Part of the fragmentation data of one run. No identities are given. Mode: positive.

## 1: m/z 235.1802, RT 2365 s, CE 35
    86.0294|1000
    87.0139|58

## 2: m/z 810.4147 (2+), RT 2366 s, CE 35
    308.2385|43
    665.8828|144
    666.5103|111
    679.7715|506
    680.4927|468
    722.5410|198
    728.1194|54
    736.3799|1000
    737.0446|775
    787.8450|137
    788.6033|152
    792.9672|85
    793.6819|56
    994.3840|65
    995.4202|43
    1065.4374|136
    1066.4619|65
    1164.4751|317
    1165.5042|203
    1166.5383|52
    1221.5182|172
    1222.5388|87

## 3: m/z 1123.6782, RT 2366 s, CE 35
    994.5122|68
    1037.5693|41
    1065.5286|1000
    1095.5485|35
    1105.6149|236

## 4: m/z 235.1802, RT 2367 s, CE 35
    85.9903|1000
    87.0308|47

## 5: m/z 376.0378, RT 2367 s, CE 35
    307.9703|1000
    308.9744|60

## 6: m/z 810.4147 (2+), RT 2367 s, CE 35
    665.8375|81
    666.5647|79
    680.0458|548
    681.0956|78
    722.4178|67
    723.0519|79
    727.8027|58
    736.5644|1000
    737.5275|122
    787.7411|94
    788.5340|121
    792.9850|71
    794.0093|34
    994.3649|48
    1065.3357|78
    1066.4451|51
    1164.4723|197
    1165.5500|100
    1166.4570|30
    1221.5023|83
    1222.5264|61

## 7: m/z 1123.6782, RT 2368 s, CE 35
    994.5249|72
    1037.5701|43
    1065.6112|1000
    1095.5629|31
    1105.5994|240

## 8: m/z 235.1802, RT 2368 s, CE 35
    86.0034|1000
    87.0898|47

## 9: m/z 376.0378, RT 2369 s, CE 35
    307.9109|1000
    309.0060|35

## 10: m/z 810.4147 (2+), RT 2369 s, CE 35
    308.2419|31
    666.0685|152
    679.8220|361
    680.5004|284
    722.3395|76
    723.0771|81
    727.6970|50
    736.5362|1000
    737.4571|167
    787.8340|108
    788.6169|93
    793.2081|74
    994.3360|44
    1065.4019|87
    1066.4438|48
    1164.3895|209
    1165.5038|117
    1166.5453|35
    1221.5166|82
    1222.5046|67

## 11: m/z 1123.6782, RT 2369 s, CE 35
    994.5640|74
    1037.5756|41
    1065.5442|1000
    1095.6925|36
    1105.5847|224

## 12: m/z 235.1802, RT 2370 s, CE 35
    86.0449|1000
    87.0359|43

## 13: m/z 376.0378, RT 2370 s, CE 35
    307.9364|1000
    308.9548|66

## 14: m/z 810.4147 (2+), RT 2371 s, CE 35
    308.1939|39
    666.0908|226
    667.0984|50
    680.0427|899
    680.9276|141
    722.5624|202
    727.7037|89
    736.3683|1000
    737.0424|774
    788.1025|301
    789.1074|39
    793.1738|88
    793.9216|58
    994.3630|77
    1065.4159|127
    1066.3633|106
    1164.4521|343
    1165.5591|162
    1166.5391|50
    1221.4836|121
    1222.5789|85
    1223.5000|41

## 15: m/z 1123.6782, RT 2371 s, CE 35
    994.5620|81
    1037.5569|40
    1065.5413|1000
    1095.5525|38
    1105.5530|242

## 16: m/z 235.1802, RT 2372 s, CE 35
    86.0250|1000
    87.1385|59

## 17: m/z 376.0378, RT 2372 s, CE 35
    307.9883|1000
    309.0955|49

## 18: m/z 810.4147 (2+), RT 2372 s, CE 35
    308.2568|43
    665.8331|171
    666.5955|117
    679.8033|545
    680.5205|497
    722.6221|191
    727.6641|78
    736.2778|1000
    737.0071|856
    787.9793|263
    788.9741|52
    793.2317|157
    794.1790|53
    994.3257|92
    995.3738|41
    1065.4858|130
    1066.4780|71
    1164.4706|330
    1165.4916|204
    1166.5576|69
    1221.5452|174
    1222.5127|87

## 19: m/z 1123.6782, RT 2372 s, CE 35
    994.5382|78
    1037.6619|48
    1065.6090|1000
    1095.6088|34
    1105.6019|246

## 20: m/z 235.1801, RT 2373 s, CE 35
    86.0220|1000
    87.0051|56

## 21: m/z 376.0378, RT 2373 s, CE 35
    307.9049|1000
    309.0162|35

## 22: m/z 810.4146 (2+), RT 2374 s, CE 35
    308.1750|41
    666.1126|208
    666.8948|31
    680.0561|829
    680.9739|104
    722.3777|111
    723.1131|118
    727.7443|92
    736.3229|1000
    737.0955|704
    788.0150|266
    788.9117|41
    793.3657|114
    994.3813|67
    1065.3765|128
    1066.4504|68
    1164.4910|299
    1165.5037|164
    1166.5154|46
    1221.5479|113
    1222.4879|85

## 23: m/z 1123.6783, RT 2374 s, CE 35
    994.5594|76
    1037.5784|46
    1065.5619|1000
    1095.6272|34
    1105.5890|253

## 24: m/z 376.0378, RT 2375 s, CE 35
    307.9441|1000
    308.9702|50

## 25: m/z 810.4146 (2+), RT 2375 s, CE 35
    308.1553|47
    456.2583|38
    665.8336|137
    666.5762|147
    680.0196|913
    680.9702|125
    722.5847|227
    727.6161|75
    736.3690|1000
    737.0380|756
    787.7980|182
    788.5865|166
    793.1682|119
    794.0576|64
    994.3469|73
    995.3650|40
    1065.3811|121
    1066.4226|67
    1164.5150|331
    1165.5427|193
    1221.5225|123
    1222.5571|99

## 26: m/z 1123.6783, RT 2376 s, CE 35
    994.5094|80
    1037.5834|43
    1065.5649|1000
    1095.6174|33
    1105.6222|248

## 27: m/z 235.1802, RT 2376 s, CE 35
    85.9829|1000
    86.9810|57

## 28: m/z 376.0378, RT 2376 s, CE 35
    307.9990|1000
    308.9921|56

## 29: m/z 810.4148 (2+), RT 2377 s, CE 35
    308.2238|44
    666.1154|205
    680.0522|763
    680.9814|146
    722.5615|211
    727.3015|37
    728.0225|49
    736.3257|1000
    737.0748|854
    788.1275|263
    789.0156|40
    793.1157|95
    794.0500|75
    994.4580|82
    995.4131|37
    1065.4365|114
    1066.3030|81
    1164.4644|303
    1165.4102|183
    1166.5682|61
    1221.5002|150
    1222.4803|65

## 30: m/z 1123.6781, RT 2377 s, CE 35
    994.6101|68
    1037.5869|46
    1065.5396|1000
    1095.6118|35
    1105.5803|269

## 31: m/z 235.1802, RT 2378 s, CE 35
    86.0287|1000
    87.0370|54

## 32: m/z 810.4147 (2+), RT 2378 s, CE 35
    308.1821|53
    665.8526|142
    666.6140|87
    679.9739|815
    681.0167|138
    722.6109|183
    727.6976|68
    728.5849|39
    736.2595|1000
    737.0125|788
    788.0610|239
    789.0381|60
    793.0878|100
    794.0790|61
    994.2439|49
    1065.5264|142
    1066.4501|46
    1164.4462|304
    1165.4935|173
    1166.4595|51
    1221.5562|151
    1222.5018|100

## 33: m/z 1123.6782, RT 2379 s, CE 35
    994.4932|75
    1037.5923|47
    1065.6062|1000
    1095.5699|32
    1105.5839|245

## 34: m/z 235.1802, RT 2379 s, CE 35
    86.0250|1000
    87.0794|51

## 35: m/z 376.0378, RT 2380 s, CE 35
    307.9464|1000
    309.0319|51

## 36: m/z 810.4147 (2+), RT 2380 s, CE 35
    665.8027|131
    666.5624|137
    679.7736|467
    680.3907|313
    681.0766|122
    722.4103|109
    723.0320|142
    728.0272|58
    736.3404|1000
    737.0306|792
    787.8475|150
    788.6069|152
    793.1793|118
    794.1017|45
    994.3356|72
    1065.4205|136
    1066.4629|71
    1164.5115|299
    1165.5599|160
    1166.5042|52
    1221.4888|142
    1222.5337|74

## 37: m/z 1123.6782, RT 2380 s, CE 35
    994.5410|78
    1037.5569|47
    1065.5588|1000
    1095.6273|36
    1105.6248|247

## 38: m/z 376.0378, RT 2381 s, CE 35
    307.9220|1000
    308.9909|52

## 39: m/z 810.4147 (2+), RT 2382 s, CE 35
    665.7806|122
    666.4803|123
    680.0134|846
    681.0051|114
    722.5323|198
    723.3298|45
    727.5306|68
    728.4913|43
    736.2961|1000
    736.9941|798
    787.7585|153
    788.5069|144
    792.8979|69
    793.5239|121
    994.4317|84
    1065.3391|134
    1066.3641|82
    1164.4255|308
    1165.4856|168
    1166.5752|59
    1221.5271|127
    1222.6047|88

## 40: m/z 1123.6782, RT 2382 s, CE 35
    994.4768|85
    1037.5525|46
    1065.6163|1000
    1095.5873|35
    1105.6003|235

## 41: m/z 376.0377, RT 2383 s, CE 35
    307.9067|1000
    309.0684|53

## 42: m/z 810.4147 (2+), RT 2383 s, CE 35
    666.1062|135
    680.0517|556
    681.0790|64
    722.6827|143
    727.6899|42
    736.5296|1000
    737.4882|163
    788.0602|153
    788.9656|31
    793.5694|83
    994.3751|51
    1065.3796|85
    1066.5054|52
    1164.4662|202
    1165.4807|126
    1166.5151|42
    1221.5063|88
    1222.5896|52

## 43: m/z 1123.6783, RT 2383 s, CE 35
    994.4836|83
    1037.5664|37
    1065.5870|1000
    1095.5720|33
    1105.5717|257

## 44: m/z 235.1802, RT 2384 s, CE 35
    86.0029|1000
    87.0922|50

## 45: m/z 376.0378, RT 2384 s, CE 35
    307.9414|1000
    308.9746|49

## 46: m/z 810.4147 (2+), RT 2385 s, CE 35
    308.1869|43
    666.0425|219
    666.9970|39
    679.8337|522
    680.4939|467
    722.3275|105
    723.0005|123
    727.5720|58
    736.2783|1000
    737.0380|938
    788.0356|262
    789.0147|63
    793.4883|168
    994.3683|83
    995.4007|55
    1065.5845|105
    1066.4470|74
    1164.4528|343
    1165.5151|180
    1166.5338|63
    1221.4858|154
    1222.5862|114

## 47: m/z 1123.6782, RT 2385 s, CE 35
    994.4957|71
    1037.5905|38
    1065.5370|1000
    1095.5614|34
    1105.5721|250

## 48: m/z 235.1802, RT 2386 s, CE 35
    86.0373|1000
    87.0504|47

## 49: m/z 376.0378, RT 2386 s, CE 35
    307.9379|1000
    309.0445|62

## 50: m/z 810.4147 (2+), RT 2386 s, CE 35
    308.3050|47
    666.0893|255
    667.0106|51
    680.1616|972
    722.3456|111
    723.0834|142
    727.6409|68
    728.5093|48
    736.2707|1000
    737.0391|917
    788.0463|228
    789.0826|59
    792.7810|44
    793.5113|132
    994.4321|81
    1065.3931|140
    1066.3588|76
    1164.5278|325
    1165.4517|203
    1166.6179|68
    1221.5142|159
    1222.5238|96

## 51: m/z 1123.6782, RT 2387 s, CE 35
    994.4973|70
    1037.5839|44
    1065.5836|1000
    1095.6156|35
    1105.6282|235

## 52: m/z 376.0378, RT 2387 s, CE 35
    307.9194|1000
    308.9929|69

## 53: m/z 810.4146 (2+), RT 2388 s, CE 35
    308.2269|33
    666.1791|149
    679.8195|312
    680.5482|264
    722.5970|137
    727.9442|59
    736.0938|86
    736.7202|1000
    787.8381|90
    788.6269|87
    793.1662|59
    994.3832|46
    1065.4365|88
    1066.4569|46
    1164.4554|190
    1165.4867|116
    1166.6309|32
    1221.4976|84
    1222.4961|49

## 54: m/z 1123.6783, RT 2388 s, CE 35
    994.5035|73
    1037.5835|43
    1065.5503|1000
    1066.5281|32
    1095.6752|32
    1105.5759|245

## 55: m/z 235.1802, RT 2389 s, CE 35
    86.0090|1000
    87.1275|59

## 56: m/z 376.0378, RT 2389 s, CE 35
    307.9582|1000
    309.0107|52

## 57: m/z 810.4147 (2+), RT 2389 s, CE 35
    308.1058|41
    666.0609|258
    680.0069|766
    680.8909|155
    722.3292|91
    722.9479|193
    727.6486|95
    736.2684|1000
    737.0119|854
    787.7574|158
    788.4844|127
    793.0940|100
    793.8548|41
    994.3200|82
    1065.3799|128
    1066.3928|74
    1164.4554|308
    1165.5000|185
    1166.5420|49
    1221.4563|144
    1222.5161|86
    1223.5463|39

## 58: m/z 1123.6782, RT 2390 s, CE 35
    994.5450|76
    1037.6423|39
    1065.5327|1000
    1095.5637|35
    1105.5972|224

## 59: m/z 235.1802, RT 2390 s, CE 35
    85.9823|1000
    86.9862|54

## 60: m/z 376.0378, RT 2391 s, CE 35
    307.9550|1000
    308.9243|46

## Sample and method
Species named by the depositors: Cucurbita maxima
MS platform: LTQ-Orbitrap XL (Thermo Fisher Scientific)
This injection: isolate: KDRI2022_SE67_CM0001; tissue: fruit; treatment: raw; organism: Cucurbita maxima
Study: LC-MS analysis of boiled squash
